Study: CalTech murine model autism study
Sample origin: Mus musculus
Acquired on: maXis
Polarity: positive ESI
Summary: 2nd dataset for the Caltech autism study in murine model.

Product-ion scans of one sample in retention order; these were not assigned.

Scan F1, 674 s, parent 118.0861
m/z:
104.9393; 118.0860
abundance:
40; 999

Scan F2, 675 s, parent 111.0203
m/z:
77.9984; 78.9997; 88.0034; 92.9042; 97.0098; 98.0080; 100.0102; 101.0080; 103.0158; 106.0154; 109.0053; 109.0201; 111.0206
abundance:
121; 522; 448; 103; 999; 161; 98; 333; 264; 218; 178; 425; 212

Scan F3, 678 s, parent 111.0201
m/z:
78.9995; 79.9968; 88.0039; 89.0010; 97.0090; 98.0061; 99.9933; 100.0147; 106.0128
abundance:
545; 276; 999; 262; 510; 241; 163; 978; 234

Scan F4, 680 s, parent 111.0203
m/z:
78.9992; 88.0054; 97.0115; 97.0369; 100.0190; 101.1022; 106.0133; 109.0210
abundance:
403; 685; 999; 113; 253; 52; 319; 478

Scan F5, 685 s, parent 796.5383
m/z:
184.0750; 185.0739; 623.5013; 624.5004; 651.5389; 652.5397; 655.5048; 753.4930; 778.5430; 792.5634; 793.5596; 794.5057; 794.5839; 796.5475
abundance:
999; 68; 62; 65; 171; 104; 45; 36; 45; 133; 97; 82; 109; 303

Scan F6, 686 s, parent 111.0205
m/z:
78.9973; 80.1066; 83.9965; 88.0041; 89.0020; 96.9904; 97.0096; 100.0136; 106.0174; 106.9785; 107.0151; 109.0208
abundance:
149; 97; 186; 999; 76; 94; 542; 299; 82; 67; 73; 222

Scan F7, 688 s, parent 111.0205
m/z:
78.9994; 83.9966; 88.0048; 95.8939; 97.0133; 97.9984; 100.0164; 106.0164; 109.0131
abundance:
188; 221; 999; 136; 986; 208; 467; 169; 208

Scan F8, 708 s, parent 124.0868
m/z:
80.0527; 124.0875
abundance:
82; 999

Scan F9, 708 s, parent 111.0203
m/z:
74.9370; 88.0044; 89.0028; 96.9964; 97.0112; 98.0096; 99.9920; 100.0060; 106.0151
abundance:
133; 999; 248; 96; 674; 144; 81; 122; 130

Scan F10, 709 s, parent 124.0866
m/z:
88.0047; 124.0865
abundance:
66; 999

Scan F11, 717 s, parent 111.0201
m/z:
78.9962; 79.9908; 83.9954; 88.0029; 89.0021; 92.0467; 97.0092; 97.9986; 100.9837; 107.0176
abundance:
185; 225; 245; 503; 357; 139; 999; 165; 251; 364

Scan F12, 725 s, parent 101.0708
m/z:
100.0790; 100.5088; 101.0170; 101.0699
abundance:
280; 95; 72; 999

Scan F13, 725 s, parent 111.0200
m/z:
78.9968; 88.0034; 88.9995; 97.0091; 97.0786; 98.0063; 100.0114; 101.0141; 109.0104
abundance:
368; 999; 410; 978; 231; 337; 294; 368; 326

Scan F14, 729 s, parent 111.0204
m/z:
78.9971; 83.9964; 88.0022; 97.0109; 98.0008; 100.0146; 107.8797
abundance:
155; 629; 405; 999; 293; 258; 121

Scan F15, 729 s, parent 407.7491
m/z:
146.9953; 163.0168; 167.0097; 184.0748; 198.9586; 203.0219; 225.0457; 241.0658; 280.1290; 335.1564; 337.1630; 339.1701; 341.1779; 407.7530
abundance:
338; 999; 250; 952; 236; 277; 223; 290; 425; 446; 999; 257; 216; 324

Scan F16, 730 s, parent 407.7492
m/z:
95.0874; 163.0153; 169.0127; 181.0219; 184.0704; 189.0032; 199.0247; 213.0191; 219.0306; 222.9402; 337.1579; 338.1648; 339.1612; 407.7473
abundance:
728; 364; 345; 383; 504; 560; 336; 345; 430; 345; 943; 607; 625; 999

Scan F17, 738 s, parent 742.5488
m/z:
124.9966; 163.1481; 184.0737; 185.0784; 313.2700; 363.2903; 599.5076; 601.5218; 602.5169; 603.5276; 605.5529; 683.5175; 740.5320; 742.5380
abundance:
87; 32; 999; 48; 30; 30; 37; 221; 55; 63; 117; 32; 69; 134

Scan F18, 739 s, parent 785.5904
m/z:
124.9994; 146.9819; 184.0732; 185.0780; 576.5096; 598.4907; 599.4905; 722.4806; 723.4875; 781.5531; 782.5618; 783.5708; 785.5821
abundance:
36; 50; 999; 42; 24; 37; 24; 32; 28; 150; 163; 53; 30

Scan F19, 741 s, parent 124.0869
m/z:
116.9575; 124.0866
abundance:
24; 999

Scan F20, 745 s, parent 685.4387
m/z:
184.0756; 223.0634; 330.0887; 359.0298; 371.0973; 372.0976; 400.9904; 429.0866; 430.0896; 445.1238; 497.2671; 552.3263; 665.4562; 685.4359
abundance:
44; 23; 38; 37; 36; 35; 22; 32; 26; 29; 29; 38; 38; 999

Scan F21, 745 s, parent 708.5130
m/z:
184.0735; 357.0680; 374.0961; 383.1400; 439.2065; 495.2668; 496.2712; 551.3276; 607.3973; 608.3956; 663.4577; 664.4576; 706.5405; 708.5131
abundance:
999; 219; 125; 98; 109; 304; 176; 272; 228; 146; 276; 187; 277; 456

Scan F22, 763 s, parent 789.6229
m/z:
124.9998; 184.0738; 185.0765; 186.0785; 605.5483; 606.5576; 651.5342; 652.5380; 785.5897; 786.5953; 787.6049; 787.6721; 789.6235
abundance:
24; 999; 103; 25; 53; 23; 146; 72; 88; 122; 31; 73; 87

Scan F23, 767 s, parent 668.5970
m/z:
101.0722; 109.0610; 117.0888; 130.9607; 136.0623; 302.7144; 351.3346; 493.3860; 557.3463; 583.4004; 602.5903; 623.4435; 666.4604; 668.5972
abundance:
41; 17; 17; 17; 18; 22; 17; 22; 20; 27; 26; 17; 22; 999

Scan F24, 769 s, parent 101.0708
m/z:
100.0736; 101.0706
abundance:
108; 999

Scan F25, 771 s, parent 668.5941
m/z:
101.0716; 155.0401; 195.1394; 339.2918; 373.0863; 459.4109; 493.3985; 549.4941; 551.5107; 654.0701; 665.3425; 665.4824; 666.6367; 668.5951
abundance:
53; 24; 29; 28; 22; 28; 45; 34; 39; 31; 24; 27; 29; 999

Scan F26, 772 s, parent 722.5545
m/z:
125.0011; 146.9783; 184.0726; 185.0786; 364.2545; 667.4312; 719.5588; 720.5521; 722.5542
abundance:
22; 23; 848; 66; 24; 20; 38; 309; 999

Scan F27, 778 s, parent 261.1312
m/z:
120.0830; 125.0472; 145.0768; 179.0360; 186.1216; 189.0966; 232.8685; 243.8911; 245.1507; 259.1042; 261.1316
abundance:
86; 65; 108; 108; 77; 146; 86; 108; 129; 108; 999

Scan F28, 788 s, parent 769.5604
m/z:
184.0738; 203.1805; 330.2809; 341.3058; 342.3117; 623.5072; 624.5085; 625.5111; 627.5375; 628.5402; 629.5419; 765.5286; 766.5327; 769.5618
abundance:
187; 41; 29; 154; 33; 30; 167; 125; 999; 394; 123; 67; 99; 401

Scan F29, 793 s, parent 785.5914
m/z:
124.9988; 164.0067; 184.0735; 185.0766; 599.5051; 645.4828; 649.5210; 743.4652; 781.5562; 782.5621; 785.5919
abundance:
41; 26; 999; 94; 31; 21; 39; 26; 73; 78; 137

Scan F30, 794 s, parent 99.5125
m/z:
74.9398; 78.9992; 88.0046; 89.0015; 91.0086; 97.0088; 98.0068
abundance:
96; 212; 999; 96; 120; 671; 312

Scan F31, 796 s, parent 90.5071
m/z:
78.9994; 79.0226; 83.9962; 88.0050; 89.0044
abundance:
165; 76; 45; 999; 183

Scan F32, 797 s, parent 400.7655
m/z:
86.0968; 125.0009; 184.0734; 185.0810; 369.7430; 371.2520; 372.2445; 378.7549; 380.2602; 381.2482; 381.7492; 389.2603; 389.7589; 390.2542
abundance:
101; 125; 999; 99; 99; 386; 233; 115; 234; 135; 110; 654; 421; 279

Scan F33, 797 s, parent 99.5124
m/z:
78.0002; 78.9987; 79.9958; 88.0045; 89.0051; 91.0095; 97.0101; 98.0059
abundance:
45; 360; 42; 781; 221; 62; 999; 165

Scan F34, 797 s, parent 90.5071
m/z:
77.9982; 78.9991; 79.9961; 83.9970; 87.0043; 88.0049; 89.0020
abundance:
26; 224; 20; 38; 63; 999; 96

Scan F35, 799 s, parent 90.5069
m/z:
77.9974; 78.9990; 79.0167; 83.9956; 87.0043; 87.9782; 88.0039; 89.0009
abundance:
59; 224; 39; 50; 350; 29; 999; 137

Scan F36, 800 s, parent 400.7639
m/z:
184.0747; 343.1944; 367.1947; 371.2470; 371.7538; 372.2425; 378.7507; 379.2523; 381.2613; 388.7560; 389.2564; 389.7673; 390.2572; 390.7542
abundance:
947; 243; 383; 604; 397; 350; 465; 435; 257; 255; 999; 286; 489; 302

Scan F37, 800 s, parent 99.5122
m/z:
77.9949; 78.9989; 87.0026; 88.0037; 89.0049; 91.0073; 94.0006; 96.0111; 97.0086; 98.0080
abundance:
47; 319; 202; 999; 209; 58; 45; 87; 805; 332

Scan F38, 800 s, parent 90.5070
m/z:
79.0001; 79.0167; 79.9976; 87.0035; 88.0042; 88.0244
abundance:
229; 155; 55; 999; 928; 124

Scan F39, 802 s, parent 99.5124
m/z:
77.9988; 78.9984; 82.9971; 83.9964; 86.9569; 87.0046; 88.0030; 93.0014; 96.0090; 97.0102; 98.0027
abundance:
195; 271; 99; 68; 96; 999; 471; 87; 776; 533; 274

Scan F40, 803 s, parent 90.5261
m/z:
77.9986; 79.0016; 79.0183; 81.9592; 87.0044; 88.0037; 89.0039
abundance:
232; 25; 37; 28; 999; 437; 94

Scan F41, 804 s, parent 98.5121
m/z:
79.0016; 79.1127; 81.9584; 85.9999; 87.0029; 88.0053; 96.0093; 97.0087
abundance:
299; 65; 69; 96; 999; 639; 341; 325

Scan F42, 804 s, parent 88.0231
m/z:
77.9980; 86.0088; 86.5061
abundance:
628; 913; 999

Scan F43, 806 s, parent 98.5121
m/z:
77.0008; 77.9985; 79.0203; 87.0043; 88.0046; 88.9531; 90.9456; 92.9487; 95.0111; 95.0316; 96.0082; 97.0107
abundance:
67; 143; 97; 999; 361; 92; 54; 72; 77; 97; 312; 443

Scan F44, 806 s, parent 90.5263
m/z:
77.9994; 78.9996; 79.0193; 82.9966; 87.0044; 88.0049; 88.0244
abundance:
217; 100; 53; 31; 999; 130; 46

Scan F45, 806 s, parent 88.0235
m/z:
77.0000; 82.9965; 86.0073
abundance:
400; 866; 999

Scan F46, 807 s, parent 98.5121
m/z:
77.0010; 77.9987; 79.0191; 86.0062; 87.0040; 88.0042; 89.0071; 90.0063; 96.0091; 97.0098
abundance:
77; 325; 96; 33; 999; 227; 42; 58; 418; 127

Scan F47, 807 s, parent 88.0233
m/z:
77.0030; 77.9978; 82.9959; 86.0076
abundance:
348; 999; 197; 416

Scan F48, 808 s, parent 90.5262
m/z:
77.9993; 79.0005; 79.0185; 82.9969; 87.0042; 88.0046; 88.0244
abundance:
205; 36; 33; 86; 999; 81; 33

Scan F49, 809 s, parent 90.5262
m/z:
77.9986; 79.0158; 82.9975; 87.0043; 88.0045; 88.0242
abundance:
185; 26; 67; 999; 91; 49

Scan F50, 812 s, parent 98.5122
m/z:
77.0226; 77.9983; 82.9961; 84.0044; 86.0077; 86.9572; 87.0042; 88.0043; 90.9466; 96.0095; 97.0120
abundance:
28; 154; 22; 27; 66; 21; 999; 58; 59; 472; 55

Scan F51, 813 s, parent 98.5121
m/z:
77.9986; 86.0069; 87.0040; 88.0079; 89.0029; 89.9660; 90.9469; 95.0073; 96.0099; 97.0096
abundance:
242; 28; 999; 32; 29; 29; 35; 24; 389; 30

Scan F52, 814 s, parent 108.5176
m/z:
77.0010; 77.9990; 81.9969; 82.9975; 86.0070; 87.0047; 95.0119; 96.0100; 97.0008; 99.0148; 99.9470; 105.9989
abundance:
83; 250; 31; 42; 181; 999; 59; 314; 29; 31; 48; 24

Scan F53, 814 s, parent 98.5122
m/z:
77.0030; 77.9992; 78.9871; 79.0009; 81.9987; 82.9965; 86.0055; 87.0042; 88.0030; 90.0098; 90.9485; 95.0308; 96.0094
abundance:
36; 243; 25; 33; 27; 89; 61; 999; 30; 34; 49; 22; 408

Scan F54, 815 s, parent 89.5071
m/z:
77.0010; 77.9996; 82.9967; 86.0068; 87.0043
abundance:
22; 175; 57; 133; 999

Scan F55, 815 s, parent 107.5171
m/z:
77.0001; 78.0003; 79.0215; 84.0151; 86.0053; 87.0042; 97.9535; 98.9757; 104.9988; 105.0425
abundance:
323; 529; 367; 543; 999; 881; 720; 529; 455; 558

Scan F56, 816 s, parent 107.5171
m/z:
75.0078; 76.9998; 82.0012; 82.9269; 84.0174; 86.0073; 90.9016; 95.0132; 96.9866; 97.9555
abundance:
454; 454; 999; 672; 472; 509; 327; 836; 581; 381

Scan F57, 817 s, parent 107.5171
m/z:
76.9999; 79.0190; 81.9993; 86.0056; 87.0042; 95.0096; 95.8981
abundance:
337; 92; 136; 999; 152; 141; 71

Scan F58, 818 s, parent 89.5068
m/z:
77.9989; 82.9956; 86.0065; 87.0043
abundance:
190; 38; 75; 999

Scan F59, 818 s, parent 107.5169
m/z:
77.0011; 82.0001; 84.0116; 86.0067; 90.9063; 93.9347; 95.0119; 97.9556; 97.9917; 100.9875; 105.1307
abundance:
871; 213; 290; 922; 248; 265; 999; 205; 222; 179; 418

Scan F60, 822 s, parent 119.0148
m/z:
75.9954; 85.9422; 89.9574; 95.0014; 107.0136; 108.0154; 109.0017; 109.0222; 111.9678; 113.9652; 114.0241; 117.0132; 119.0130
abundance:
112; 75; 94; 72; 88; 999; 88; 97; 94; 36; 109; 178; 208
